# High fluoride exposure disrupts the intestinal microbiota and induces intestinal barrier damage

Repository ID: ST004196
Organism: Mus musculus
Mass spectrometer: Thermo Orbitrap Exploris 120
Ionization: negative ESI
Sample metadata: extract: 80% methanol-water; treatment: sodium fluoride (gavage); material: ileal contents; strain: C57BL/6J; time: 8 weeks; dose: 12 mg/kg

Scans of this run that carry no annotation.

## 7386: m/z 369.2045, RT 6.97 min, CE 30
#1 323.3311 / 100

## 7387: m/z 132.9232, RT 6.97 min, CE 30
#1 115.9204 / 100
#2 132.9229 / 40
#3 100.9334 / 22
#4 116.9205 / 3

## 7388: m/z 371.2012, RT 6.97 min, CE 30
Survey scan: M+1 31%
#1 324.3340 / 100
#2 325.3398 / 16
#3 244.9510 / 10
#4 285.2200 / 10
#5 176.0177 / 9
#6 172.8497 / 9

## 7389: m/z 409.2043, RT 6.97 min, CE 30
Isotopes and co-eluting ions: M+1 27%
#1 409.2043 / 100
#2 116.9283 / 34
#3 365.2136 / 15
#4 100.9336 / 12
#5 152.9956 / 12
#6 84.9385 / 8
#7 391.2015 / 5
#8 351.1642 / 4
#9 99.9255 / 4
#10 347.2042 / 4
#11 350.1698 / 2
#12 365.3409 / 2
#13 393.2167 / 2
#14 78.9590 / 2
#15 376.9193 / 1

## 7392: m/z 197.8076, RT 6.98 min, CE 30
#1 197.8076 / 100
#2 162.8388 / 67
#3 160.8416 / 25
#4 56.8911 / 1

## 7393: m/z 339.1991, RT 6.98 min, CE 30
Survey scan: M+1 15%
#1 339.1982 / 100
#2 163.1117 / 1
#3 266.9424 / 1
#4 68.0892 / 1
#5 223.1756 / 1

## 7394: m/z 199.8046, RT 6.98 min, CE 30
#1 199.8046 / 100
#2 162.8389 / 48
#3 164.8356 / 37
#4 99.9257 / 19
#5 46.9663 / 3

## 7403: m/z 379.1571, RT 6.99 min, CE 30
#1 333.2279 / 100
#2 379.1573 / 28
#3 116.9283 / 18
#4 275.1496 / 8
#5 99.9257 / 7
#6 100.9334 / 6
#7 361.1466 / 6
#8 335.1678 / 4
#9 84.9386 / 4
#10 317.1583 / 4
#11 343.1359 / 3

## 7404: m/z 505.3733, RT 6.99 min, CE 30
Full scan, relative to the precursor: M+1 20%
#1 80.9653 / 100
#2 459.4182 / 99
#3 369.3391 / 98
#4 401.2034 / 74
#5 91.0404 / 57
#6 128.0108 / 56
#7 152.9966 / 48
#8 181.1221 / 45
#9 280.7824 / 41

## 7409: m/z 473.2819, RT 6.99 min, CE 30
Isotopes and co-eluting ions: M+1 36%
#1 473.2845 / 100
#2 311.1996 / 2
#3 405.2616 / 1
#4 197.9129 / 1
#5 105.9475 / 1

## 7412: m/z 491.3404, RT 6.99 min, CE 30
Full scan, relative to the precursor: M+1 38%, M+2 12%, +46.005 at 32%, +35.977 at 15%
#1 435.2616 / 100
#2 434.2640 / 19
#3 436.2632 / 3
#4 433.2644 / 2

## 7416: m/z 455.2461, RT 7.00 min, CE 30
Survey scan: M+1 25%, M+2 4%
#1 100.9334 / 100
#2 99.9257 / 2
#3 115.9205 / 2
#4 116.9282 / 2
#5 101.9335 / 2
#6 172.9542 / 1
#7 409.2368 / 1
